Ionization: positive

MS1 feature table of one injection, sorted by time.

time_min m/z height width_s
0.71 227.062 1.4e4 6
0.72 128.947 2.0e4 56
0.72 139.984 5.4e3 51
0.72 203.044 5.0e3 2
0.72 218.977 5.6e3 10
0.73 422.025 7.4e3 10
0.73 215.089 6.9e3 7
0.73 165.042 6.1e3 9
0.74 248.146 2.4e4 6
0.74 236.070 1.8e4 5
0.75 203.032 5.7e3 3
0.75 255.938 5.1e3 4
0.75 185.020 4.9e3 22
0.79 206.044 4.8e3 6
0.80 412.981 6.3e3 9
0.80 180.537 5.8e3 7
0.81 135.026 4.7e3 8
0.81 364.062 1.3e4 10
0.81 118.119 6.6e3 14
0.82 347.035 1.1e4 5
0.82 181.022 9.2e3 4
0.82 210.016 8.9e3 6
0.82 323.543 4.6e3 5
0.82 291.987 4.5e3 10
0.82 162.527 2.0e4 6
0.82 402.009 4.7e3 10
0.82 314.052 4.6e3 4
0.82 133.046 4.4e3 6
0.83 203.005 1.8e4 4
0.83 346.018 1.3e4 6
0.83 380.995 1.0e4 5
0.83 405.053 6.5e3 5
0.83 264.048 1.4e4 5
0.84 171.532 2.6e4 7
0.84 313.049 1.9e4 6
0.84 192.004 1.2e4 6
0.84 196.983 8.1e3 6
0.84 218.974 4.5e3 3
0.84 283.020 1.2e4 3
0.84 573.099 5.2e3 4
0.85 204.059 9.8e3 3
0.85 464.095 9.0e3 3
0.86 95.046 3.3e4 4
0.86 91.051 3.0e4 4
0.86 266.030 2.7e4 4
0.86 118.061 9.3e3 3
0.86 401.101 4.8e3 3
0.87 317.994 7.4e3 4
0.87 121.061 7.2e3 4
0.87 615.205 6.4e3 4
0.87 255.938 4.7e3 4
0.88 134.114 5.9e3 11
0.88 220.023 5.3e3 7
0.88 255.942 4.8e3 3
0.89 230.181 4.7e3 2
0.89 189.517 4.5e3 5
0.90 236.067 1.7e4 6
0.90 344.054 6.5e3 5
0.91 360.022 6.4e3 6
0.91 322.072 5.7e3 5
0.91 180.514 4.5e3 4
0.92 132.098 1.9e4 3
0.92 279.089 9.4e3 18
0.92 189.003 8.0e3 3
0.92 86.094 2.1e4 3
0.93 279.092 9.4e3 4
0.94 248.146 2.1e4 7
0.94 290.944 4.7e3 5
0.95 236.070 1.8e4 13
0.95 241.153 6.1e3 12
0.96 257.972 5.0e3 7
0.97 255.938 5.8e3 3
0.97 176.033 1.3e4 4
0.99 200.074 6.2e3 4
1.00 301.141 1.2e4 3
1.00 347.146 1.1e4 3
1.00 432.234 8.1e3 3
1.00 234.059 7.5e3 2
1.00 399.113 5.2e3 1
1.00 86.094 3.2e4 3
1.00 429.549 7.0e3 4
1.00 300.004 6.7e3 4
1.01 279.089 9.8e3 11
1.01 673.084 9.1e3 5
1.01 170.063 6.1e3 7
1.02 88.951 3.3e4 1
1.02 77.037 1.9e4 2
1.02 276.065 1.9e4 2
1.02 88.019 1.8e4 2
1.02 198.936 1.6e4 1
1.02 231.906 1.3e4 2
1.02 288.063 1.2e4 3
1.02 280.092 1.1e4 3
1.02 101.947 6.2e3 25
1.03 385.126 2.2e4 5
1.03 689.054 1.1e4 6
1.03 651.606 7.1e3 4
1.03 749.069 6.2e3 4
1.03 667.081 5.6e3 2
1.03 136.058 4.9e3 3
1.03 387.006 4.9e3 6
1.03 467.086 4.8e3 7
1.04 307.400 2.9e4 4
1.04 538.125 2.8e4 4
1.04 275.566 2.8e4 3
1.04 613.411 2.3e4 3
1.04 409.082 1.6e4 5
1.04 217.704 1.5e4 5
1.04 242.559 1.1e4 5
1.04 308.258 9.0e3 3
1.04 670.078 6.9e3 4
1.04 364.000 6.2e3 8
1.04 662.091 5.9e3 4
1.04 299.567 4.6e3 5
1.04 294.538 4.4e3 5
1.04 337.039 2.8e4 8
1.04 334.040 1.5e4 7
1.04 269.566 1.4e4 4
1.04 318.566 1.2e4 8
1.04 338.038 1.0e4 8
1.04 309.082 7.9e3 7
1.04 261.534 6.2e3 3
1.04 257.072 5.6e3 3
1.04 405.000 5.2e3 4
1.04 347.025 5.0e3 6
1.04 381.086 4.9e3 5
1.04 307.764 4.8e3 4
1.05 319.066 1.4e4 4
1.05 353.015 1.3e4 8
1.05 447.056 8.0e3 4
1.05 328.051 7.9e3 7
1.05 202.371 7.3e3 7
1.05 317.048 4.6e3 4
1.05 394.014 8.3e3 9
1.06 412.986 8.2e3 10
1.08 241.153 5.6e3 6
1.09 185.021 5.1e3 4
1.10 189.004 9.0e3 3
1.10 165.045 8.2e3 25
1.11 236.992 4.5e3 3
1.12 232.927 5.6e3 2
1.13 290.944 6.9e3 4
1.14 241.149 5.5e3 4
1.14 126.986 5.2e3 7
1.14 218.971 5.1e3 6
1.15 130.963 1.6e4 56
1.16 185.023 5.6e3 3
1.17 158.024 3.1e4 60
1.18 141.956 3.3e4 78
1.18 112.003 5.7e3 55
1.18 236.070 2.6e4 12
1.18 218.148 1.1e4 10
1.19 257.972 7.0e3 8
1.19 158.958 8.1e3 34
1.21 232.924 6.2e3 5
1.22 255.942 9.1e3 4
1.23 215.089 8.1e3 36
1.23 257.975 6.8e3 3
1.24 183.999 5.7e3 22
1.24 236.995 4.6e3 2
1.25 153.062 4.9e3 4
1.25 119.032 8.4e3 5
1.28 348.067 2.2e4 6
1.28 257.972 7.1e3 11
1.28 218.971 5.0e3 5
1.29 272.929 4.4e3 3
1.30 218.139 2.8e4 4
1.30 257.975 7.3e3 3
1.30 162.004 5.1e3 23
1.31 279.089 7.3e3 11
1.31 232.924 6.8e3 13
1.31 112.975 5.4e3 27
1.31 236.995 4.4e3 3
1.31 110.005 3.4e4 55
1.33 220.020 6.4e3 22
1.34 185.020 7.0e3 18
1.34 139.014 6.4e3 24
1.34 272.933 5.8e3 4
1.35 160.984 1.6e4 22
1.35 187.053 5.6e3 31
1.35 236.070 3.0e4 8
1.35 290.941 8.3e3 19
1.36 167.009 8.1e3 26
1.36 111.007 5.6e3 77
1.36 183.997 5.2e3 3
1.36 144.998 4.5e3 9
1.36 126.987 4.9e3 11
1.44 234.025 6.0e3 5
1.45 482.995 1.2e4 9
1.45 322.053 6.8e3 6
1.45 237.986 1.2e4 7
1.46 216.017 1.0e4 3
1.46 653.120 4.7e3 5
1.46 537.168 4.6e3 5
1.46 371.049 3.5e4 8
1.46 159.025 3.2e4 9
1.46 306.079 3.1e4 8
1.46 135.027 2.0e4 6
1.46 429.606 1.8e4 4
1.46 153.055 1.8e4 6
